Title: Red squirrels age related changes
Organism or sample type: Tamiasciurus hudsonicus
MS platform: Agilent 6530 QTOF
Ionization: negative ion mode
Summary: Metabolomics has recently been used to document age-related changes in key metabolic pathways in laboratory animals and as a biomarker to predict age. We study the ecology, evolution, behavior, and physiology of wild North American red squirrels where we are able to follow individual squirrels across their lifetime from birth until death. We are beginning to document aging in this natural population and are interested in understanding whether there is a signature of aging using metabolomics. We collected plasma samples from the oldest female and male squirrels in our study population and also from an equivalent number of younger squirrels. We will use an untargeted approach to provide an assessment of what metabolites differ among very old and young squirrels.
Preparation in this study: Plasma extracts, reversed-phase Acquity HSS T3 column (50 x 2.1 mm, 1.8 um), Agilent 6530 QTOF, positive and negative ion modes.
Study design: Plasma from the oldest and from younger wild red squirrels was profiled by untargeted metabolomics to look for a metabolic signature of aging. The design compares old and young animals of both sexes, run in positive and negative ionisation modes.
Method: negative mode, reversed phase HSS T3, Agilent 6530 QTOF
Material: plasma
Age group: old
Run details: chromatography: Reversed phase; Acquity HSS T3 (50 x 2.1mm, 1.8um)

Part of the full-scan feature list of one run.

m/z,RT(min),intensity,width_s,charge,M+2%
178.976,20.39,1.3e3,27,-,-
313.238,20.40,5.1e3,10,1,-
219.847,20.40,1.5e3,59,-,-
665.390,20.41,2.5e3,6,1,18
443.187,20.41,1.7e3,5,-,-
453.211,20.42,4.4e3,5,1,-
443.182,20.42,1.4e3,5,-,-
271.192,20.43,5.7e3,4,1,-
609.364,20.44,3.3e3,6,1,-
221.154,20.46,3.9e3,6,1,-
279.867,20.46,1.9e3,42,1,-
173.926,20.46,2.0e3,67,-,-
315.202,20.46,1.3e3,5,-,-
525.342,20.50,1.7e3,6,1,-
831.415,20.51,3.6e3,5,1,-
221.843,20.51,1.3e3,11,-,-
485.258,20.51,4.9e3,18,1,-
255.822,20.51,2.1e3,57,-,-
475.306,20.52,4.6e3,5,1,-
101.935,20.53,2.1e3,66,-,-
433.202,20.53,1.9e3,4,1,-
465.211,20.54,5.4e3,5,1,-
612.318,20.54,2.1e3,5,1,-
581.330,20.54,1.4e3,10,-,-
533.201,20.54,1.3e3,4,1,-
455.183,20.55,2.5e3,5,-,-
119.908,20.55,2.3e3,55,-,-
271.835,20.57,1.5e3,28,-,-
215.869,20.58,1.7e3,19,-,-
505.353,20.59,2.1e3,5,1,-
735.395,20.60,2.9e3,5,1,-
453.283,20.60,2.1e3,4,-,-
407.280,20.61,4.1e3,5,1,-
556.250,20.61,1.7e3,12,1,45
217.866,20.61,1.7e3,36,-,-
566.277,20.61,4.5e3,12,1,15
580.325,20.61,3.6e3,5,-,-
317.210,20.61,1.9e3,7,1,-
471.243,20.61,1.7e3,38,-,-
623.378,20.62,1.9e3,5,1,-
317.213,20.62,1.9e3,7,1,-
134.890,20.65,2.7e3,3,-,-
243.197,20.65,1.9e3,5,1,-
335.223,20.67,7.8e3,4,1,-
391.285,20.70,6.3e3,5,1,-
315.197,20.70,1.7e3,5,-,-
315.249,20.70,1.5e3,3,-,-
293.210,20.71,3.7e3,5,-,-
289.620,20.71,1.3e3,51,-,-
289.122,20.75,2.6e3,97,-,-
665.390,20.76,1.4e3,4,-,-
145.926,20.76,1.4e3,24,-,-
309.207,20.76,8.2e3,8,1,-
242.945,20.76,2.2e3,27,-,-
136.893,20.77,1.6e3,29,-,-
373.223,20.81,7.1e3,6,1,6
269.213,20.81,2.7e3,9,-,-
582.341,20.81,1.3e3,10,-,-
580.326,20.82,1.9e3,5,-,-
444.332,20.82,1.4e3,5,-,-
257.212,20.83,2.1e3,5,1,-
349.237,20.84,2.0e3,5,1,-
136.893,20.86,1.4e3,11,-,-
253.180,20.86,1.3e3,5,-,-
134.893,20.87,3.5e3,102,-,-
190.928,20.87,1.3e3,24,-,-
351.229,20.88,3.5e3,5,1,45
383.241,20.88,3.3e3,4,1,-
175.020,20.89,1.4e3,14,-,-
389.219,20.90,8.1e3,7,1,-
289.122,20.90,2.7e3,21,-,-
247.081,20.94,1.3e3,4,-,-
481.273,20.96,3.2e3,4,1,53
513.284,20.96,2.7e3,4,1,-
361.223,20.98,1.5e3,9,1,-
485.327,20.99,4.4e3,4,1,-
329.234,20.99,2.8e3,5,1,-
357.265,21.00,2.2e3,4,1,-
357.262,21.01,2.3e3,4,-,-
247.083,21.01,1.3e3,11,-,-
241.181,21.02,5.2e3,4,1,-
313.181,21.02,3.2e3,4,1,-
102.956,21.02,2.4e3,150,-,-
269.212,21.02,1.8e3,6,-,-
301.157,21.02,1.4e3,16,-,-
313.237,21.03,4.1e3,7,-,-
373.223,21.03,2.4e3,5,1,-
136.894,21.04,1.5e3,10,-,-
119.909,21.06,1.9e3,8,-,-
144.923,21.07,5.3e3,102,-,-
361.223,21.08,7.9e3,4,-,-
117.929,21.08,1.7e3,118,-,-
543.343,21.09,2.0e3,4,1,48
602.311,21.09,1.5e3,3,-,-
553.374,21.10,3.6e3,4,1,-
134.864,21.10,1.4e3,5,-,-
473.277,21.11,2.0e3,6,1,-
129.936,21.11,1.7e3,66,-,-
335.223,21.11,1.3e3,6,-,-
136.891,21.12,1.5e3,6,-,-
293.211,21.12,1.4e3,9,-,-
323.222,21.14,2.8e3,4,-,-
399.238,21.17,7.5e3,5,1,8
447.309,21.22,1.3e3,3,1,-
250.145,21.23,7.8e3,4,1,-
317.212,21.23,4.0e3,4,1,-
323.221,21.23,1.4e3,5,-,-
595.384,21.24,1.9e3,4,1,-
807.417,21.25,4.5e3,4,1,16
477.323,21.25,4.3e3,4,1,-
136.891,21.25,1.3e3,6,-,-
458.312,21.26,3.8e3,7,-,-
305.180,21.26,1.9e3,4,-,-
467.294,21.26,1.6e3,5,1,45
488.259,21.26,3.8e3,4,1,-
452.281,21.27,3.4e3,4,1,-
593.369,21.27,3.0e3,6,1,-
313.240,21.27,2.4e3,5,-,-
609.363,21.27,1.5e3,5,-,-
584.357,21.28,4.4e3,5,1,-
351.231,21.29,7.5e3,4,1,35
383.243,21.29,3.1e3,4,-,-
697.382,21.29,2.8e3,5,1,14
333.207,21.30,2.8e3,4,1,-
307.189,21.30,2.7e3,4,1,-
160.842,21.30,1.3e3,28,-,-
267.146,21.30,1.3e3,3,-,-
293.212,21.31,2.4e3,8,-,-
289.122,21.31,2.2e3,31,-,-
455.249,21.31,2.1e3,14,-,-
229.180,21.31,1.9e3,6,-,-
387.310,21.31,1.4e3,5,-,-
364.226,21.33,1.8e3,5,-,-
505.352,21.34,1.7e3,5,1,-
639.470,21.35,2.7e3,4,1,13
389.269,21.36,5.5e3,4,1,-
269.212,21.36,4.5e3,5,-,-
823.448,21.36,3.5e3,4,1,-
701.389,21.37,1.3e3,3,-,-
162.839,21.41,1.5e3,38,-,-
512.300,21.41,6.2e3,4,1,8
536.300,21.41,2.3e3,5,1,-
502.270,21.41,1.4e3,4,-,-
681.386,21.42,2.9e3,4,1,-
553.251,21.43,1.9e3,9,-,-
333.136,21.43,1.4e3,14,-,-
582.341,21.43,1.3e3,6,1,-
553.247,21.44,1.7e3,10,-,-
337.231,21.44,1.3e3,4,-,-
269.212,21.45,5.4e3,3,1,-
593.368,21.45,2.7e3,5,1,25
307.205,21.45,1.7e3,3,1,-
651.412,21.46,4.4e3,4,1,11
524.300,21.46,4.0e3,4,-,-
331.203,21.46,2.5e3,5,-,-
339.218,21.46,2.2e3,8,-,-
636.354,21.46,2.0e3,5,-,-
525.312,21.46,1.5e3,5,-,-
701.388,21.48,1.7e3,4,1,-
355.249,21.51,2.3e3,3,-,-
164.926,21.51,1.9e3,36,-,-
637.358,21.52,2.0e3,6,1,-
283.229,21.53,1.8e3,6,-,-
319.227,21.53,1.6e3,9,-,-
307.202,21.53,1.3e3,10,-,-
537.372,21.54,2.9e3,5,1,-
647.380,21.54,2.1e3,4,1,-
505.345,21.55,2.6e3,5,1,-
299.223,21.55,1.9e3,5,-,-
569.292,21.55,1.8e3,3,-,-
315.198,21.56,7.7e3,4,1,-
311.221,21.56,3.0e3,5,-,-
536.302,21.56,1.9e3,5,-,-
775.390,21.56,1.8e3,7,1,-
280.622,21.56,1.3e3,33,-,-
410.195,21.56,1.3e3,6,-,-
269.212,21.57,4.2e3,4,1,-
451.307,21.58,6.2e3,6,1,-
357.205,21.58,1.3e3,4,-,-
243.196,21.59,5.8e3,3,1,-
431.207,21.59,1.9e3,4,-,-
420.093,21.59,1.7e3,5,-,-
355.196,21.59,1.6e3,3,-,-
467.294,21.59,1.4e3,6,1,-
331.203,21.60,7.5e3,4,-,-
363.216,21.60,7.4e3,4,1,-
353.186,21.60,3.5e3,4,-,-
333.202,21.60,2.7e3,4,-,-
337.237,21.60,2.3e3,4,1,-
477.320,21.60,2.1e3,4,-,-
431.201,21.60,1.9e3,6,1,-
465.272,21.60,1.8e3,8,1,-
455.244,21.60,1.8e3,9,-,-
378.153,21.60,1.7e3,4,-,-
421.170,21.60,1.4e3,3,-,-
329.189,21.61,2.7e3,4,1,-
361.200,21.61,1.9e3,5,1,-
378.261,21.61,1.8e3,3,-,-
489.358,21.61,4.8e3,4,1,12
793.437,21.61,2.8e3,4,1,-
365.230,21.62,1.6e3,7,-,-
179.056,21.63,1.4e3,35,-,-
205.840,21.64,1.3e3,21,-,-
580.288,21.65,4.6e3,4,1,-
504.270,21.65,3.9e3,3,1,-
173.926,21.65,2.3e3,31,-,-
570.261,21.65,1.7e3,3,-,-
648.275,21.65,1.3e3,4,1,-
584.233,21.65,1.3e3,3,-,-
129.936,21.66,2.0e3,30,-,-
494.289,21.66,1.4e3,4,-,-
525.344,21.66,2.2e3,3,-,-
474.272,21.66,2.2e3,5,-,-
699.378,21.66,1.6e3,10,-,-
475.290,21.68,1.8e3,5,-,-
317.213,21.69,2.0e3,5,-,-
576.288,21.69,1.9e3,4,1,-
431.278,21.70,1.7e3,8,1,-
289.123,21.70,1.4e3,8,-,-
381.255,21.70,1.3e3,16,-,-
394.148,21.71,2.1e3,5,-,-
335.220,21.71,1.5e3,6,-,-
343.228,21.71,1.4e3,5,-,-
552.286,21.71,7.0e3,4,1,38
828.541,21.71,3.1e3,2,1,-
630.303,21.71,3.1e3,4,-,-
347.202,21.71,1.8e3,4,-,-
395.170,21.71,1.7e3,4,-,-
391.166,21.71,1.6e3,4,-,-
498.264,21.72,5.7e3,3,1,-
804.537,21.72,2.5e3,3,1,-
345.134,21.72,1.5e3,4,-,-
578.259,21.72,1.3e3,4,-,-
528.287,21.73,7.6e3,4,1,40
277.145,21.73,6.9e3,3,1,-
481.282,21.73,3.3e3,3,-,-
606.305,21.73,3.1e3,4,1,-
447.311,21.74,1.5e3,4,-,-
299.152,21.75,2.1e3,13,-,-
192.927,21.75,1.3e3,9,-,-
223.170,21.76,3.3e3,4,-,-
542.254,21.76,1.3e3,5,-,-
681.385,21.76,1.6e3,6,-,-
136.892,21.77,1.9e3,34,-,-
365.141,21.77,1.5e3,4,-,-
146.927,21.77,1.3e3,9,-,-
247.168,21.78,1.5e3,3,-,-
697.365,21.80,3.2e3,7,-,-
437.289,21.80,2.4e3,4,1,-
363.216,21.80,2.4e3,2,-,-
331.206,21.80,2.3e3,4,-,-
700.380,21.80,1.5e3,13,-,-
631.385,21.81,4.6e3,3,1,16
429.261,21.81,1.7e3,3,-,-
459.274,21.81,2.6e3,4,-,-
428.268,21.81,1.4e3,2,-,-
279.232,21.82,5.1e3,5,1,-
269.211,21.82,3.1e3,5,-,-
436.201,21.82,1.6e3,5,-,-
698.366,21.82,1.5e3,5,-,-
416.140,21.82,1.4e3,5,-,-
198.931,21.82,1.4e3,5,-,-
161.045,21.82,1.3e3,40,-,-
576.287,21.83,6.8e3,4,1,45
446.229,21.83,5.8e3,4,-,-
387.215,21.83,5.6e3,3,-,-
325.117,21.83,5.3e3,4,-,-
101.935,21.83,4.5e3,12,-,-
519.401,21.83,4.5e3,4,1,-
134.893,21.83,4.2e3,46,-,-
654.305,21.83,4.2e3,4,-,-
433.219,21.83,4.0e3,5,1,-
838.556,21.83,3.8e3,3,-,-
377.188,21.83,2.5e3,4,-,-
248.961,21.83,2.3e3,37,-,-
919.557,21.83,2.2e3,3,1,-
110.976,21.83,2.2e3,32,-,-
480.289,21.83,1.9e3,3,-,-
433.324,21.83,1.8e3,4,-,-
757.487,21.83,1.6e3,3,-,-
337.072,21.83,1.6e3,5,-,-
327.040,21.83,1.5e3,5,-,-
514.220,21.83,1.5e3,4,-,-
317.211,21.83,1.3e3,9,-,-
349.097,21.83,1.3e3,5,-,-
841.448,21.83,1.3e3,2,-,-
740.485,21.84,6.8e3,3,1,-
356.061,21.84,6.3e3,4,-,-
403.135,21.84,5.1e3,4,-,-
551.293,21.84,4.6e3,4,-,-
358.059,21.84,3.8e3,4,1,-
295.158,21.84,3.4e3,4,-,-
643.488,21.84,3.3e3,4,1,-
655.443,21.84,3.3e3,4,1,46
637.472,21.84,3.0e3,3,-,-
578.297,21.84,2.9e3,5,-,-
102.954,21.84,2.8e3,35,-,-
450.264,21.84,2.7e3,3,-,-
381.260,21.84,2.6e3,9,-,-
309.171,21.84,2.3e3,8,-,-
531.445,21.84,2.1e3,4,1,-
773.451,21.84,2.0e3,3,1,-
393.103,21.84,2.0e3,4,-,-
180.973,21.84,2.0e3,40,-,-
569.264,21.84,1.9e3,4,-,-
279.163,21.84,1.7e3,8,-,-
153.868,21.84,1.6e3,9,-,-
481.289,21.84,1.5e3,2,-,-
471.121,21.84,1.4e3,4,-,-
118.927,21.84,1.4e3,9,-,-
114.934,21.84,1.4e3,5,-,-
349.687,21.84,1.3e3,5,-,-
329.127,21.85,7.5e3,5,1,-
360.014,21.85,7.5e3,3,-,-
501.275,21.85,6.0e3,4,-,-
362.009,21.85,5.8e3,3,-,-
380.167,21.85,3.6e3,4,-,-
705.460,21.85,2.9e3,4,1,-
347.105,21.85,2.6e3,6,-,-
349.191,21.85,2.6e3,4,-,-
619.284,21.85,2.6e3,4,-,-
117.928,21.85,2.5e3,29,-,-
128.950,21.85,2.2e3,10,-,-
193.857,21.85,2.1e3,3,-,-
316.077,21.85,1.9e3,4,-,-
283.231,21.85,1.9e3,7,-,-
366.093,21.85,1.9e3,3,-,-
364.006,21.85,1.8e3,4,-,-
191.860,21.85,1.8e3,5,-,-
235.148,21.85,1.7e3,3,-,-
325.044,21.85,1.7e3,5,-,-
520.267,21.85,1.6e3,3,-,-
359.220,21.85,1.5e3,5,-,-
504.275,21.85,1.5e3,7,-,-
392.197,21.85,1.4e3,3,-,-
372.128,21.85,1.3e3,5,-,-
572.282,21.86,6.4e3,3,1,-
547.316,21.86,5.9e3,3,1,35
711.510,21.86,4.2e3,3,-,-
331.213,21.86,4.0e3,4,-,-
784.474,21.86,3.4e3,3,1,-
945.628,21.86,2.7e3,2,-,-
419.162,21.86,2.6e3,3,-,-
567.353,21.86,1.9e3,4,1,-
191.862,21.86,1.8e3,4,-,-
376.115,21.86,1.5e3,4,-,-
608.263,21.86,1.4e3,3,-,-
545.460,21.86,1.4e3,4,-,-
487.312,21.86,1.4e3,7,-,-
873.546,21.86,1.3e3,3,1,-
397.178,21.86,7.8e3,3,-,-
878.524,21.86,7.6e3,3,1,23
429.194,21.86,7.2e3,3,1,-
502.292,21.86,4.3e3,3,-,-
285.243,21.86,4.3e3,5,1,-
895.556,21.86,3.4e3,3,-,-
565.323,21.86,2.1e3,3,-,-
946.615,21.86,1.7e3,2,-,-
723.427,21.86,1.6e3,4,1,-
583.359,21.86,1.5e3,3,-,-
688.261,21.86,1.5e3,4,-,-
814.558,21.87,6.9e3,4,1,19
634.247,21.87,3.9e3,3,1,-
620.277,21.87,3.9e3,4,-,-
516.287,21.87,2.7e3,4,1,-
648.261,21.87,2.7e3,4,-,-
58.997,21.87,1.9e3,3,-,-
621.290,21.87,1.7e3,4,-,-
622.275,21.87,1.5e3,3,-,-
314.120,21.87,1.5e3,5,-,-
421.164,21.87,1.3e3,4,-,-
521.385,21.88,7.1e3,3,1,-
328.099,21.88,4.9e3,7,-,-
692.486,21.88,2.9e3,3,-,-
243.196,21.88,2.3e3,4,-,-
455.245,21.88,2.2e3,7,-,-
430.304,21.88,1.7e3,2,-,-
449.151,21.89,7.1e3,3,1,-
854.520,21.89,2.7e3,3,-,-
991.577,21.89,2.2e3,3,1,-
595.293,21.89,1.6e3,10,-,-
790.558,21.90,5.8e3,3,1,19
596.279,21.90,3.5e3,6,1,42
331.218,21.90,3.2e3,3,1,-
674.291,21.90,2.2e3,6,-,-
739.414,21.90,1.5e3,3,-,-
859.538,21.90,1.3e3,6,1,-
610.247,21.91,4.8e3,4,1,20
478.294,21.91,4.1e3,4,-,-
967.578,21.91,3.9e3,3,1,21
269.214,21.91,2.3e3,5,-,-
858.524,21.91,2.0e3,5,-,-
539.522,21.91,1.8e3,4,-,-
557.262,21.91,1.7e3,4,-,-
462.180,21.91,1.5e3,4,-,-
380.202,21.91,4.6e3,4,-,-
506.128,21.91,4.4e3,4,-,-
938.505,21.91,3.9e3,3,1,22
624.261,21.91,3.5e3,4,1,-
852.468,21.91,2.7e3,3,-,-
